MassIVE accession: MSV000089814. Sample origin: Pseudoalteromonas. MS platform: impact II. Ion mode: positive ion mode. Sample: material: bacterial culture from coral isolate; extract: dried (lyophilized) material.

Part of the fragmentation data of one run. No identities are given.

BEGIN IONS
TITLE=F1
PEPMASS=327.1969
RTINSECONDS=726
95.0853 27
325.2738 143
327.1965 999
END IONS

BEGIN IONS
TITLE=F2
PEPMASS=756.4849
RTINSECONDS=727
155.0099 30
216.0628 33
280.2636 52
311.2578 703
312.2612 117
434.2655 56
452.2762 999
453.2802 215
END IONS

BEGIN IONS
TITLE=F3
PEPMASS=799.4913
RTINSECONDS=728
107.0488 108
109.1016 37
123.1171 62
139.0867 45
145.0658 46
159.0811 66
165.0668 58
183.0766 85
229.1586 340
230.1625 47
231.1128 47
273.1888 334
279.1745 56
305.2141 396
306.2176 74
321.1857 37
459.2643 66
477.2744 330
478.2780 83
495.2845 999
496.2874 299
497.2924 39
END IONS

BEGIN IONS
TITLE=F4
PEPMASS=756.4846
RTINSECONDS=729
155.0102 37
280.2639 64
311.2584 759
312.2618 159
434.2665 57
452.2767 999
453.2798 192
END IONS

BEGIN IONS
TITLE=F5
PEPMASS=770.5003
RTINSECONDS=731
325.2734 999
326.2773 205
466.2917 430
467.2956 86
END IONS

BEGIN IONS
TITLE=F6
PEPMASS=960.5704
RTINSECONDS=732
325.2733 999
326.2769 188
466.2918 492
467.2953 99
960.5680 37
END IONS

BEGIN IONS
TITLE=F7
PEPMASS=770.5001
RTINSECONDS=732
325.2730 999
326.2772 188
466.2908 432
467.2948 94
END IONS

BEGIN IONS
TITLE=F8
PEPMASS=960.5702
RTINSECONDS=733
325.2731 999
326.2763 181
466.2917 492
467.2947 102
960.5684 35
END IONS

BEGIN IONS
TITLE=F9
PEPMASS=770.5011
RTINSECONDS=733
325.2733 999
326.2770 201
466.2916 433
467.2945 94
END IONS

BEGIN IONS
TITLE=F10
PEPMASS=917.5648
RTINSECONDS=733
216.0621 30
311.2570 317
312.2604 53
325.2732 999
326.2769 192
452.2760 380
453.2801 63
466.2909 414
467.2943 94
917.5583 119
END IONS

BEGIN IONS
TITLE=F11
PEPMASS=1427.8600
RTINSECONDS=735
325.2735 999
326.2767 203
466.2928 512
467.2964 121
931.5757 253
932.5803 118
933.5813 31
960.5668 39
1427.8539 34
END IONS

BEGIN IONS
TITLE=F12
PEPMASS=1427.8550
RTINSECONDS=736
325.2739 999
326.2773 204
466.2931 507
467.2965 108
931.5781 253
932.5815 122
960.5729 31
1427.8645 32
END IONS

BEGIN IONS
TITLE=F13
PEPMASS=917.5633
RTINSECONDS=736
311.2583 303
312.2621 59
325.2740 999
326.2776 213
452.2777 383
453.2807 84
466.2928 415
467.2969 88
917.5616 112
END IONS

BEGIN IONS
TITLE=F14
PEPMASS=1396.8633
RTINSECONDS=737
325.2740 999
326.2777 200
466.2934 459
467.2967 95
931.5779 222
932.5811 105
1396.8618 95
END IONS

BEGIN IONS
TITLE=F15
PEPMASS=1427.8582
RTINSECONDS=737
325.2736 999
326.2771 190
466.2929 484
467.2970 112
931.5775 280
932.5806 135
933.5838 33
1427.8575 38
END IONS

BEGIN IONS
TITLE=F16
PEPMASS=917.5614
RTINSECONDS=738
311.2585 288
312.2613 66
313.2729 82
325.2742 999
326.2777 180
452.2769 325
453.2811 77
466.2918 403
467.2956 92
917.5604 111
END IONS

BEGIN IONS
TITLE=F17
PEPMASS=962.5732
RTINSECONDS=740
325.2741 999
326.2772 224
466.2929 745
467.2964 190
960.5715 32
END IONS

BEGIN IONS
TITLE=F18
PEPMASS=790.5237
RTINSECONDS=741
155.0103 44
216.0628 34
294.2784 56
325.2738 941
326.2767 194
448.2814 33
466.2922 999
467.2945 255
END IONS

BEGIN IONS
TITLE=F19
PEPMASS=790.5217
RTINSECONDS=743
155.0105 35
216.0608 30
251.2357 31
294.2787 55
325.2733 819
326.2766 153
448.2818 49
466.2912 999
467.2954 200
468.2958 37
END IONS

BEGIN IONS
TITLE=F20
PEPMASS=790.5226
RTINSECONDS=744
155.0096 48
216.0648 40
251.2377 36
294.2792 52
325.2741 717
326.2776 127
448.2824 46
466.2931 999
467.2961 222
END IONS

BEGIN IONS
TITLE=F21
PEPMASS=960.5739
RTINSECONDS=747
216.0634 32
237.2220 33
294.2791 47
325.2737 632
326.2772 117
353.2686 999
354.2724 199
466.2925 949
467.2961 204
468.2998 37
494.2867 404
495.2897 143
960.5710 117
END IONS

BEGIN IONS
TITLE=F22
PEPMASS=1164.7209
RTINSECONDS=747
325.2740 224
326.2786 44
448.2823 120
466.2926 999
467.2959 220
468.2990 43
931.5764 382
932.5811 163
933.5818 52
END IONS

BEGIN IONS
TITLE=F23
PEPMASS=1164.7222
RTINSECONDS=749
216.0632 50
294.2798 42
325.2735 686
326.2766 114
405.2398 41
448.2812 175
449.2864 32
466.2918 999
467.2961 232
468.2996 32
931.5741 551
932.5775 279
933.5800 73
END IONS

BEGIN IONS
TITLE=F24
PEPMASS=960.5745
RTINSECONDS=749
216.0633 39
294.2789 39
325.2732 510
326.2767 105
353.2680 999
354.2712 215
448.2808 31
466.2918 730
467.2950 156
494.2863 369
495.2893 127
960.5701 90
END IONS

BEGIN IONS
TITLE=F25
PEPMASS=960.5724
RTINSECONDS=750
216.0631 42
237.2209 31
294.2777 31
325.2726 510
326.2768 106
353.2673 999
354.2710 196
448.2805 41
466.2905 799
467.2946 198
494.2854 398
495.2878 125
960.5681 108
END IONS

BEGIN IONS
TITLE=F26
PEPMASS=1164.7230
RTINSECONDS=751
325.2730 201
326.2755 42
448.2812 108
449.2846 35
466.2917 999
467.2956 232
468.2972 40
931.5748 343
932.5788 173
933.5825 55
END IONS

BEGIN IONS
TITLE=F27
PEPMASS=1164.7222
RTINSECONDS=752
325.2738 184
326.2768 40
448.2835 100
466.2930 999
467.2965 221
468.2980 33
931.5749 371
932.5790 176
933.5826 43
END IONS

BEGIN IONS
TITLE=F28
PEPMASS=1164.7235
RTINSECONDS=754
325.2737 219
326.2768 35
448.2831 121
466.2927 999
467.2966 233
468.3001 33
931.5787 372
932.5798 180
933.5844 51
END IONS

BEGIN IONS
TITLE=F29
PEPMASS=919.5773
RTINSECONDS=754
155.0102 45
216.0638 75
282.2796 41
294.2791 51
311.2585 68
313.2741 705
314.2776 150
325.2744 696
326.2776 146
436.2810 39
448.2841 52
452.2777 84
454.2932 650
455.2959 146
466.2926 999
467.2959 210
919.5776 287
END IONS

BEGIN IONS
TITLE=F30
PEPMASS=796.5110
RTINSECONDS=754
155.0106 31
294.2782 81
325.2741 621
326.2786 131
448.2820 41
466.2923 999
467.2969 252
END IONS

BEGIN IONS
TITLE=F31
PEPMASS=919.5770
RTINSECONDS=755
155.0106 53
198.0535 36
216.0636 106
282.2784 47
294.2790 62
311.2589 67
313.2741 673
314.2774 128
325.2740 697
326.2775 141
393.2397 34
405.2397 37
436.2812 32
448.2836 46
452.2766 78
454.2929 672
455.2961 138
466.2927 999
467.2964 228
919.5776 284
END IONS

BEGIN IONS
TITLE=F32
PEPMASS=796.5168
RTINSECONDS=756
216.0646 32
294.2786 50
325.2744 673
326.2778 116
448.2831 39
466.2932 999
467.2963 225
END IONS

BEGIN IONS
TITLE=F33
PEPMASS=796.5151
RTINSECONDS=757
155.0110 35
216.0630 35
294.2797 60
325.2737 643
326.2776 135
448.2826 42
466.2919 999
467.2953 227
468.2983 31
END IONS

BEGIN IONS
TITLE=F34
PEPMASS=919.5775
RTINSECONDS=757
155.0102 45
216.0628 95
282.2791 48
294.2794 46
311.2587 99
313.2736 600
314.2772 121
325.2738 722
326.2781 163
393.2398 32
405.2392 31
436.2824 46
448.2823 49
452.2778 119
453.2805 32
454.2921 647
455.2961 151
466.2926 999
467.2956 255
917.5605 36
919.5749 310
END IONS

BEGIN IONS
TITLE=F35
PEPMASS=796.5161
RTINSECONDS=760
155.0103 42
216.0627 37
294.2799 63
325.2737 679
326.2769 127
448.2816 53
466.2923 999
467.2961 235
468.3004 34
END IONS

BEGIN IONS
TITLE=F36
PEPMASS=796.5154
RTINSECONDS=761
155.0102 31
216.0638 34
294.2794 59
325.2739 666
326.2774 146
448.2818 50
466.2924 999
467.2957 227
END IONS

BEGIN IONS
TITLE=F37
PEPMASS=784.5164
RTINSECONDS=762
155.0108 42
216.0626 54
282.2792 78
299.2047 37
311.2603 84
313.2741 835
314.2776 184
325.2737 90
331.2300 42
393.2400 33
436.2846 56
452.2783 56
454.2922 999
455.2961 210
466.2923 91
END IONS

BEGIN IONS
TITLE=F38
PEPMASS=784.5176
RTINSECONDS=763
155.0107 36
216.0629 58
282.2787 60
299.2029 36
311.2584 86
313.2742 701
314.2776 120
325.2737 100
436.2826 57
452.2766 128
454.2926 999
455.2958 211
466.2920 132
END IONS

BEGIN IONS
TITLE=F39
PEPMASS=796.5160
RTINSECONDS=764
216.0631 41
294.2801 60
325.2741 678
326.2776 139
448.2821 50
466.2920 999
467.2953 247
468.3011 31
END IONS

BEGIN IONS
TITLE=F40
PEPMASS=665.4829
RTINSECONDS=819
273.2244 39
301.2190 999
302.2230 176
303.2192 46
333.2453 894
334.2489 146
335.2437 42
END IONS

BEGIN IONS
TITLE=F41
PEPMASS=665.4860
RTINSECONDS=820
273.2245 44
301.2192 999
302.2234 180
303.2175 43
333.2451 855
334.2493 153
335.2448 40
END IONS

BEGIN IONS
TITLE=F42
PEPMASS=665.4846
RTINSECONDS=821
273.2244 35
301.2192 999
302.2227 177
303.2183 43
333.2454 877
334.2488 159
335.2456 39
END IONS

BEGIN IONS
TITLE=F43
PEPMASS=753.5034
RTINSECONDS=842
356.2206 143
388.2462 999
389.2495 216
391.2477 36
END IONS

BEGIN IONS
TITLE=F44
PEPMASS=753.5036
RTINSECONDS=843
356.2204 143
388.2462 999
389.2488 202
751.4841 33
END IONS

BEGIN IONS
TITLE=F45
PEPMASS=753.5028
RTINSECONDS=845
356.2200 130
357.2220 33
388.2453 999
389.2490 229
390.2522 30
751.4784 71
END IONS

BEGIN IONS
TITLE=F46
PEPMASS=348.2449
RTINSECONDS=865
81.0708 149
83.0855 145
93.0701 146
95.0860 116
97.1013 152
112.0282 148
121.1005 101
131.0014 208
149.0123 115
230.1347 100
237.2211 343
293.1790 111
301.2217 122
311.1909 217
311.2564 149
329.2011 129
348.2437 999
END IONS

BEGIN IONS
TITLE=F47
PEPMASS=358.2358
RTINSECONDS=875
356.2177 26
358.2348 999
END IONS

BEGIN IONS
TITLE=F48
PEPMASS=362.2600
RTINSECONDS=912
81.0688 124
121.1023 135
131.0019 275
233.2253 154
251.2377 356
307.1958 253
325.2050 226
325.2735 154
362.2584 999
END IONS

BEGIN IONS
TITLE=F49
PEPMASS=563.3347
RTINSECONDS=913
245.1512 234
563.3324 999
END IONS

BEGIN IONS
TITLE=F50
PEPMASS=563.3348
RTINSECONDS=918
245.1516 249
563.3329 999
END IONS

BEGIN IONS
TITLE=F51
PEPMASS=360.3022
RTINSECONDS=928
107.0617 69
124.0869 999
125.0899 54
360.2998 608
END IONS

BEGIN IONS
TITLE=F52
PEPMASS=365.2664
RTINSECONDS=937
86.0966 42
365.2659 999
END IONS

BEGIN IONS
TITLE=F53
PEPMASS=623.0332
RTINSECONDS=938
125.9927 108
269.9373 140
287.9488 98
289.9425 195
290.9274 129
291.9390 132
331.9537 274
333.9496 98
351.9596 218
353.9566 107
373.9635 106
393.9709 521
413.9765 254
415.9728 272
455.9886 346
457.9823 109
475.9932 460
477.9887 500
540.0063 903
541.0093 111
558.0179 343
623.0319 999
END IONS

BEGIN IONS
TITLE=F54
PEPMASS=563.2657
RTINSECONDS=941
309.1501 48
327.1642 44
504.2509 66
563.2643 999
END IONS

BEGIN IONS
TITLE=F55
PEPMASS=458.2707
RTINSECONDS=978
146.0601 51
164.0161 999
165.0192 63
202.1225 110
263.2385 75
295.2632 67
426.2456 71
458.2715 108
END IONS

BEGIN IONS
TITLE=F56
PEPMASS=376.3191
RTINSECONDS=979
124.0868 168
374.3170 99
376.3187 999
END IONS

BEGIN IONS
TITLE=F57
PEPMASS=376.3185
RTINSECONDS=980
107.0598 30
124.0870 242
125.0896 31
374.3170 149
376.3180 999
END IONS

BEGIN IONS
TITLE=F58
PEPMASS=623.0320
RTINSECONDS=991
125.9919 109
186.9642 92
206.9690 90
269.9373 141
289.9436 241
290.9284 166
291.9386 118
329.9577 103
331.9531 354
333.9483 136
351.9607 248
353.9546 165
391.9745 113
393.9700 473
413.9765 287
415.9738 285
455.9878 281
475.9939 345
477.9890 465
540.0066 768
558.0183 287
623.0314 999
END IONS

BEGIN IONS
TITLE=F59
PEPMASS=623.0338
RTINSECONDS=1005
125.9917 126
267.9418 82
269.9375 128
287.9485 112
289.9424 184
290.9274 138
291.9372 85
311.9467 90
329.9577 96
331.9538 244
351.9591 168
352.9425 80
353.9564 82
393.9701 379
413.9755 251
415.9717 196
455.9893 273
475.9935 336
477.9895 451
540.0049 693
558.0154 204
623.0303 999
END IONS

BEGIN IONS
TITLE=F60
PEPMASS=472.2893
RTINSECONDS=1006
95.0852 45
146.0594 66
164.0164 999
165.0199 93
173.0965 59
216.1386 120
277.2516 68
309.2784 40
440.2633 130
472.2889 141
END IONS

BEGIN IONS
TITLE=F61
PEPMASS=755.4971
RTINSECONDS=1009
115.0853 47
125.0003 69
197.0797 32
297.2426 172
311.2585 165
318.2433 82
332.2226 45
334.2386 60
346.2377 530
347.2408 134
348.2536 999
349.2562 201
360.2529 102
365.2790 65
379.2966 137
413.2193 46
427.2346 60
445.2474 124
459.2624 238
460.2669 65
755.4953 502
END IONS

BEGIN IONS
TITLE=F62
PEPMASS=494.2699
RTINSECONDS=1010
107.0488 54
109.1006 31
166.0494 43
183.0766 39
185.9980 999
187.0011 77
331.2598 372
332.2639 69
477.2740 73
END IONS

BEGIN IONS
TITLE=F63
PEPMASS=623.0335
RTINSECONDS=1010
125.9917 128
269.9365 122
274.9324 105
287.9481 122
289.9424 192
290.9267 132
291.9385 118
329.9588 121
331.9539 345
333.9486 116
351.9606 223
353.9560 106
393.9706 519
413.9763 356
415.9717 257
455.9868 371
475.9930 367
477.9897 550
540.0052 984
541.0107 108
558.0167 320
623.0317 999
END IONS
